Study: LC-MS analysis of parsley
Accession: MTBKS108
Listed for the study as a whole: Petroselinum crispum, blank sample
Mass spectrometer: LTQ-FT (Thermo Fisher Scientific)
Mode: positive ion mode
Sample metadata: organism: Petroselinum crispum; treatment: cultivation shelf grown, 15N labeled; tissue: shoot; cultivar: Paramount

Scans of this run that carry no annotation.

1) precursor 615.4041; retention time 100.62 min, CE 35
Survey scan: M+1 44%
221.043 66
247.114 54
261.227 53
299.298 36
311.254 46
363.278 43
391.291 38
415.211 43
416.311 55
429.315 165
430.391 44
523.567 54
555.390 53
557.459 167
558.520 69
579.571 75
597.465 999
598.399 404

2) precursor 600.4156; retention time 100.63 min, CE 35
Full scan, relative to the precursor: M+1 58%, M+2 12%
219.196 246
221.155 245
223.203 364
234.195 620
362.321 281
363.294 795
379.436 408
447.452 261
508.505 360
541.402 266
542.442 315
557.375 627
564.636 280
567.470 268
568.411 341
582.470 999
583.458 866
585.593 400

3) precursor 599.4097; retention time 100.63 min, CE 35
221.195 131
299.215 108
319.285 120
377.362 99
411.363 96
507.360 288
539.329 95
540.444 296
541.382 999
542.420 326
553.411 119
563.503 136
566.459 173
567.365 835
568.460 336
569.410 176
580.586 219
581.462 786

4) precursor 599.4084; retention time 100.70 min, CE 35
221.157 74
247.173 42
263.256 71
431.420 57
507.486 154
539.254 90
540.616 290
541.446 999
542.435 249
553.244 40
563.548 69
566.541 110
567.412 597
568.402 323
569.433 113
580.599 178
581.508 463
582.520 39

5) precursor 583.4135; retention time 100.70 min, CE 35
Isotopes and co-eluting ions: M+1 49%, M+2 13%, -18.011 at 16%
208.938 72
233.211 98
289.233 73
311.069 121
351.405 84
363.363 156
375.369 87
377.393 279
389.406 100
429.330 72
485.455 81
490.383 429
491.526 311
509.556 103
539.451 185
547.512 99
564.508 360
565.493 999

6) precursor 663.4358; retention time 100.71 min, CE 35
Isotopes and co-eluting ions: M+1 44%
391.256 77
481.406 144
482.378 47
495.017 49
497.813 46
507.946 75
521.454 181
550.323 47
551.499 472
574.145 46
585.421 47
591.110 59
605.619 82
607.436 999
620.603 45
627.680 48
644.736 281
645.641 296

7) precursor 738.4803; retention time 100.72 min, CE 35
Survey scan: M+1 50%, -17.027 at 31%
275.290 180
296.326 156
351.329 179
375.049 262
452.281 327
483.775 180
533.571 187
564.117 244
583.773 169
604.691 163
655.161 163
657.514 250
659.398 204
694.941 343
711.085 245
719.823 668
720.610 999
721.412 252

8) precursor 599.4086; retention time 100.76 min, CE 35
221.067 105
247.059 71
263.275 59
371.159 74
377.443 58
391.333 57
507.505 199
540.525 310
541.404 999
542.355 372
563.294 87
566.353 111
567.373 617
568.414 363
569.415 140
580.754 237
581.512 499
582.587 62

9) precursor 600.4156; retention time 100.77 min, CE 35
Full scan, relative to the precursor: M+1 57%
219.218 156
223.138 167
234.245 219
363.357 289
508.578 244
541.379 263
542.416 623
543.382 252
557.312 352
564.573 160
567.654 190
568.480 467
569.387 193
572.578 164
573.399 188
582.482 999
583.433 463
585.552 160

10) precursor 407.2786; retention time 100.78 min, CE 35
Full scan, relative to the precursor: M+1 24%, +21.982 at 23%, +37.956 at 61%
129.061 161
148.974 999
167.007 351
276.853 141
279.086 177
349.290 38
361.293 43
371.369 39
389.320 202

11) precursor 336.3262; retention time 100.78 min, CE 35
149.111 30
189.167 30
212.257 32
226.169 35
238.209 30
240.191 41
266.184 30
300.745 32
319.265 999

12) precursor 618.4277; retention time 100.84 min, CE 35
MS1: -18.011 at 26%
221.156 239
263.278 69
287.281 69
299.313 93
311.192 79
325.281 92
352.364 999
378.260 66
391.405 161
472.347 163
524.927 91
525.566 898
526.545 210
538.458 588
581.452 105
599.438 595
600.495 406
603.610 64
